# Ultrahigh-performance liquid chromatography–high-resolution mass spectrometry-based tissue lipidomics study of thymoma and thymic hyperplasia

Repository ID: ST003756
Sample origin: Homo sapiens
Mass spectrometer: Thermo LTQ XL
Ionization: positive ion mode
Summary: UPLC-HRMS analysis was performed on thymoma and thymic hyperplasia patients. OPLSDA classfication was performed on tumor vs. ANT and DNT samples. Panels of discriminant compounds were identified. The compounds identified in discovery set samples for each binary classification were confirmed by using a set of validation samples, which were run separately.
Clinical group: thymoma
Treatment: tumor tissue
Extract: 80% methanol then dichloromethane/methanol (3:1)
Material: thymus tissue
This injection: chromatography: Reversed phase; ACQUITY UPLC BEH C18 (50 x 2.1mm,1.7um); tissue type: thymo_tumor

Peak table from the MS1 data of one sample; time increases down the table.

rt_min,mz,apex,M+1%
2.37,534.368,1.8e4,26
2.39,476.327,1.1e4,28
2.43,702.212,5.4e4,47
2.43,730.242,2.2e4,62
2.43,195.122,1.4e4,-
2.47,117.138,2.5e4,-
2.48,113.107,9.5e4,-
2.50,130.086,1.7e4,-
2.56,143.154,1.3e4,-
2.58,177.033,1.2e5,-
2.58,115.122,7.0e4,-
2.58,324.216,1.5e4,-
2.60,118.086,7.7e4,-
2.60,103.130,1.3e4,-
2.63,111.091,6.7e4,-
2.71,283.299,8.2e4,13
2.73,241.252,7.8e4,12
2.73,500.419,2.1e4,20
2.73,516.424,1.8e4,25
2.76,111.091,6.8e4,-
2.78,113.107,9.6e4,-
2.78,309.315,2.2e4,18
2.80,266.284,4.2e4,-
2.85,834.582,3.2e4,47
2.85,167.012,2.0e4,-
2.87,383.362,9.1e4,16
2.87,848.577,2.5e4,57
2.87,838.556,1.7e4,63
2.89,822.562,7.3e4,39
2.89,475.356,4.5e4,16
2.89,713.621,1.7e4,48
2.91,840.572,3.8e4,42
2.91,894.639,1.7e4,60
2.91,415.298,1.2e4,19
2.93,649.659,1.1e5,35
2.93,675.675,8.7e4,31
2.93,312.325,4.2e4,13
2.93,623.643,2.7e4,43
2.93,355.367,1.2e4,19
2.94,818.589,6.1e4,43
2.98,132.101,8.2e4,4
3.01,121.122,6.0e4,-
3.01,875.580,1.1e4,-
3.07,874.577,2.3e4,-
3.09,130.158,1.9e4,-
3.10,113.107,9.4e4,-
3.16,113.107,1.0e5,-
3.18,118.086,7.6e4,-
3.18,876.593,1.2e4,56
3.20,642.435,6.9e4,29
3.23,118.086,8.3e4,-
3.23,125.107,2.2e4,-
3.25,184.180,2.2e4,-
3.25,116.106,2.0e4,-
3.27,110.059,1.1e4,-
3.31,113.107,1.0e5,-
3.31,817.576,2.8e4,-
3.31,698.496,1.5e4,40
3.33,800.579,1.1e5,31
3.33,772.548,1.0e5,36
3.33,429.404,5.3e4,17
3.34,111.091,6.8e4,-
3.34,832.530,1.2e4,45
3.36,814.557,5.6e4,-
3.36,776.578,1.8e4,-
3.40,488.393,9.3e4,17
3.40,141.138,1.3e4,-
3.42,796.546,2.6e4,-
3.42,328.302,2.1e4,10
3.42,815.560,1.9e4,-
3.42,324.216,1.7e4,-
3.44,113.107,1.0e5,6
3.44,434.374,3.0e4,23
3.47,118.086,8.0e4,-
3.47,139.122,3.2e4,-
3.47,114.091,1.2e4,-
3.57,383.362,5.0e4,16
3.57,462.392,1.7e4,23
3.60,536.501,2.2e4,-
3.60,267.982,1.9e4,-
3.60,417.335,1.4e4,19
3.64,132.101,8.1e4,-
3.64,470.346,2.6e4,25
3.64,442.314,1.9e4,16
3.66,174.160,8.0e4,-
3.68,102.127,1.2e5,-
3.68,279.159,5.5e4,-
3.68,265.008,1.2e4,-
3.70,612.161,3.3e4,39
3.70,673.525,1.5e4,36
3.70,384.934,1.2e4,-
3.71,111.091,7.9e4,-
3.73,240.268,2.0e4,-
3.75,121.122,5.7e4,-
3.75,123.055,4.1e4,-
3.77,556.528,1.7e4,30
3.77,592.468,1.4e4,28
3.79,836.542,6.1e4,37
3.79,296.331,1.5e4,17
3.90,171.149,3.6e4,-
3.92,145.169,5.2e4,-
3.92,269.284,4.6e4,12
3.92,796.546,2.2e4,-
3.92,100.111,2.1e4,-
3.94,311.330,6.2e4,20
3.94,330.336,2.3e4,-
3.97,814.557,4.2e4,40
3.99,358.367,2.3e4,-
3.99,810.598,1.9e4,46
4.01,118.086,7.6e4,-
4.01,111.091,6.9e4,-
4.01,792.572,2.0e4,47
4.03,115.122,7.0e4,-
4.05,113.107,9.4e4,-
4.06,776.578,2.6e4,40
4.08,776.230,2.2e4,55
4.12,774.563,6.3e4,33
4.14,448.390,1.0e5,18
4.17,492.440,9.0e4,19
4.17,556.528,7.8e4,28
4.17,121.122,7.3e4,-
4.17,893.756,1.2e4,59
4.19,177.033,1.2e5,-
4.19,824.579,1.1e5,37
4.19,447.382,7.2e4,-
4.19,392.286,1.4e4,11
4.25,367.335,5.0e4,25
4.25,886.557,2.6e4,50
4.25,862.557,1.3e4,55
4.26,121.122,7.7e4,-
4.26,504.439,5.8e4,19
4.26,812.542,4.2e4,41
4.26,816.572,1.2e4,42
4.34,850.593,1.7e4,63
4.35,814.558,1.1e5,31
4.35,113.107,9.1e4,-
4.35,828.551,1.5e4,49
4.37,784.582,1.7e4,45
4.42,121.122,9.1e4,-
4.44,810.598,3.3e4,50
4.44,528.532,1.8e4,27
4.44,820.594,1.1e4,-
4.46,840.572,1.9e4,46
4.46,924.556,1.4e4,52
4.47,824.578,8.8e4,-
4.47,512.463,1.3e4,30
4.49,842.589,9.6e4,33
4.49,878.566,2.9e4,58
4.51,796.546,2.5e4,44
4.53,788.543,8.2e4,37
4.53,798.562,5.3e4,41
4.54,384.346,3.5e4,-
4.54,719.567,1.6e4,46
4.58,115.122,6.2e4,-
4.61,436.341,8.3e4,19
4.63,429.404,8.8e4,17
4.65,113.107,9.4e4,-
4.65,103.130,1.5e4,-
4.70,670.467,9.2e4,36
4.70,530.345,1.5e4,-
4.72,814.557,4.3e4,36
4.72,800.542,3.2e4,38
4.72,717.552,1.7e4,48
4.72,808.581,1.2e4,-
4.74,782.531,3.1e4,40
4.74,844.604,3.1e4,48
4.74,900.556,2.3e4,41
4.78,828.610,5.6e4,39
4.78,766.536,2.0e4,-
4.78,784.547,1.6e4,42
4.79,778.537,1.1e5,30
4.81,177.033,1.1e5,-
4.81,118.086,7.9e4,-
4.81,572.486,1.6e4,30
4.83,113.107,8.2e4,-
4.83,842.589,7.1e4,41
4.83,810.598,2.9e4,42
4.86,819.562,1.3e4,56
4.90,880.582,2.6e4,51
4.90,264.268,1.2e4,13
4.94,852.608,1.6e4,49
4.94,670.560,1.4e4,37
4.95,876.556,1.2e4,50
4.99,118.086,8.2e4,-
4.99,864.571,1.6e4,-
4.99,696.576,1.3e4,49
4.99,654.565,1.3e4,38
5.01,686.554,1.2e4,42
5.02,678.506,1.0e5,25
5.06,574.533,9.4e4,29
5.06,686.180,1.8e4,49
5.06,800.542,1.4e4,38
5.08,902.609,3.1e4,54
5.08,680.580,2.8e4,44
5.08,652.549,2.5e4,35
5.08,508.470,1.3e4,29
5.15,814.557,4.1e4,38
5.15,776.577,1.6e4,-
5.15,771.519,1.4e4,40
5.16,728.521,5.8e4,37
5.16,844.603,2.2e4,66
5.16,812.520,2.2e4,47
5.18,678.565,2.3e4,36
5.20,177.033,1.0e5,-
5.20,840.571,2.1e4,-
5.22,788.542,1.1e5,36
5.22,268.300,6.6e4,13
5.22,600.548,1.2e4,59
5.23,824.578,2.6e4,44
5.23,762.505,1.6e4,49
5.23,594.483,1.5e4,35
5.23,514.290,1.3e4,-
5.25,795.564,1.1e5,34
5.25,784.546,2.4e4,39
5.25,841.575,1.1e4,-
5.28,764.541,1.2e4,-
5.30,842.588,4.3e4,41
5.32,928.588,1.7e4,44
5.33,726.530,1.0e5,36
5.35,698.498,9.0e4,34
5.35,100.064,3.7e4,-
5.35,100.175,1.6e4,-
5.35,850.248,1.2e4,-
5.35,851.249,1.1e4,53
5.37,860.564,5.7e4,47
5.37,369.351,1.5e4,-
5.37,946.635,1.5e4,41
5.39,1153.717,4.8e4,57
5.39,926.572,2.9e4,47
5.39,886.578,2.3e4,49
5.40,880.582,2.4e4,48
5.40,774.563,2.2e4,41
5.40,780.582,1.6e4,49
5.42,145.169,6.1e4,-
5.43,113.107,8.6e4,-
5.43,802.594,4.0e4,43
5.43,116.143,3.3e4,-
5.43,324.216,2.2e4,-
5.43,800.578,1.3e4,-
5.45,727.574,1.3e4,-
5.45,196.859,1.3e4,-
5.47,792.553,9.3e4,40
5.47,852.608,1.9e4,-
5.47,384.934,1.4e4,-
5.48,536.502,1.9e4,-
5.50,808.510,1.2e4,79
5.51,807.637,1.7e4,-
5.51,146.165,1.7e4,-
5.53,102.091,4.3e4,-
5.53,105.042,3.8e4,-
5.53,806.493,3.7e4,-
5.53,875.543,2.9e4,55
5.53,122.081,2.8e4,-
5.53,196.854,2.5e4,-
5.53,782.533,1.6e4,43
5.53,807.469,1.6e4,-
5.53,1181.815,1.2e4,-
5.53,806.338,1.2e4,204
5.53,712.489,1.2e4,-
5.53,807.680,1.2e4,-
5.55,677.557,3.0e4,-
5.55,480.751,2.4e4,37
5.55,273.493,1.5e4,-
5.55,860.527,1.4e4,147
5.55,800.543,1.3e4,-
5.55,756.481,1.2e4,64
5.56,922.534,4.4e4,41
5.56,828.548,3.8e4,-
5.56,836.536,3.0e4,98
5.56,386.377,2.8e4,16
5.56,201.645,2.6e4,-
5.56,267.982,2.3e4,-
5.56,809.595,2.3e4,-
5.56,850.533,2.2e4,117
5.56,883.531,2.1e4,108
5.56,816.540,1.7e4,74
5.56,756.600,1.6e4,-
5.56,841.548,1.6e4,108
5.56,854.624,1.3e4,67
5.56,844.524,1.2e4,55
5.56,201.895,1.2e4,-
5.56,842.877,1.1e4,-
5.56,198.742,1.1e4,-
5.58,807.549,6.6e4,-
5.58,505.758,5.4e4,55
5.58,807.614,4.7e4,26
5.58,861.546,4.5e4,77
5.58,876.043,3.6e4,-
5.58,1194.814,3.1e4,42
5.58,908.536,2.5e4,108
5.58,1180.818,2.3e4,46
5.58,1195.317,2.1e4,-
5.58,283.018,2.1e4,-
5.58,265.008,2.0e4,-
5.58,834.525,2.0e4,49
5.58,494.564,1.9e4,45
5.58,885.535,1.9e4,97
5.58,756.499,1.8e4,-
5.58,962.527,1.8e4,53
5.58,756.616,1.7e4,48
5.58,198.738,1.5e4,-
5.58,766.536,1.5e4,-
5.58,223.148,1.5e4,-
5.58,894.540,1.2e4,-
5.58,807.692,1.1e4,-
5.59,250.956,8.9e4,-
5.59,756.581,5.0e4,47
5.59,806.496,4.1e4,49
5.59,806.462,2.2e4,-
5.59,251.143,2.1e4,-
5.59,428.387,1.7e4,-
5.59,1192.315,1.3e4,148
5.61,806.652,2.9e4,46
5.61,818.565,2.6e4,-
5.61,584.559,2.2e4,47
5.61,806.668,2.0e4,65
5.61,829.551,2.0e4,-
5.61,806.700,1.3e4,65
5.62,1181.319,2.1e4,-
5.62,990.522,1.9e4,48
5.62,807.522,1.6e4,-
5.62,1180.315,1.5e4,-
5.62,872.519,1.2e4,-
5.64,738.506,5.2e4,42
5.64,756.608,1.2e4,-
5.65,778.535,2.5e4,39
5.65,757.536,2.3e4,-
5.65,780.582,1.9e4,65
5.65,756.509,1.6e4,44
5.65,819.568,1.3e4,-
5.67,784.547,2.5e4,47
5.67,780.521,2.1e4,42
5.67,780.593,1.7e4,49
5.71,118.086,8.9e4,-
5.71,324.216,2.4e4,-
5.71,785.587,2.0e4,-
5.71,516.424,1.3e4,-
5.73,842.588,9.9e4,45
5.73,132.101,7.3e4,-
5.73,145.169,5.8e4,-
5.73,116.143,3.0e4,-
5.73,274.274,2.3e4,-
5.73,117.138,2.1e4,-
5.73,125.107,1.7e4,-
5.73,530.345,1.2e4,-
5.73,100.111,1.1e4,-
5.75,113.107,9.0e4,-
5.75,115.122,6.2e4,8
5.75,111.091,5.7e4,-
5.75,692.521,5.0e4,37
5.75,104.106,2.1e4,-
5.75,116.106,1.6e4,-
5.75,184.180,1.1e4,-
5.76,139.122,1.5e4,-
5.76,130.158,1.4e4,-
5.78,174.160,7.7e4,-
5.78,436.341,4.1e4,23
5.83,782.616,4.7e4,50
5.83,783.530,3.8e4,-
5.83,782.470,2.9e4,32
5.83,782.668,2.8e4,49
5.83,858.615,1.4e4,69
5.83,783.517,1.4e4,54
5.84,721.584,7.9e4,39
5.84,783.609,5.3e4,28
5.84,816.572,4.4e4,-
5.84,195.645,2.2e4,18
5.84,756.589,1.9e4,-
5.86,100.288,6.9e4,-
5.86,369.350,4.7e4,22
5.86,840.572,4.7e4,53
5.86,804.549,3.4e4,42
5.86,826.541,3.0e4,39
5.86,100.399,2.8e4,-
5.86,783.641,2.6e4,24
5.86,783.483,1.3e4,-
5.86,811.601,1.2e4,-
5.87,930.603,1.9e4,-
5.87,898.534,1.6e4,-
5.89,882.598,1.2e5,57
5.89,782.597,9.6e4,47
5.89,782.522,4.6e4,-
5.89,782.625,3.9e4,52
5.89,782.489,2.7e4,47
5.89,782.659,2.0e4,61
5.89,782.431,1.6e4,55
5.89,832.628,1.2e4,-
5.90,810.597,1.7e4,-
5.90,814.535,1.6e4,-
5.90,196.853,1.5e4,-
5.90,832.549,1.5e4,-
5.90,832.616,1.5e4,54
5.93,782.527,4.6e4,-
5.93,816.587,4.4e4,54
5.93,826.593,3.9e4,-
5.93,715.573,3.4e4,33
5.93,714.505,3.1e4,48
5.93,782.617,2.7e4,51
5.93,824.577,2.2e4,51
5.93,817.575,2.1e4,-
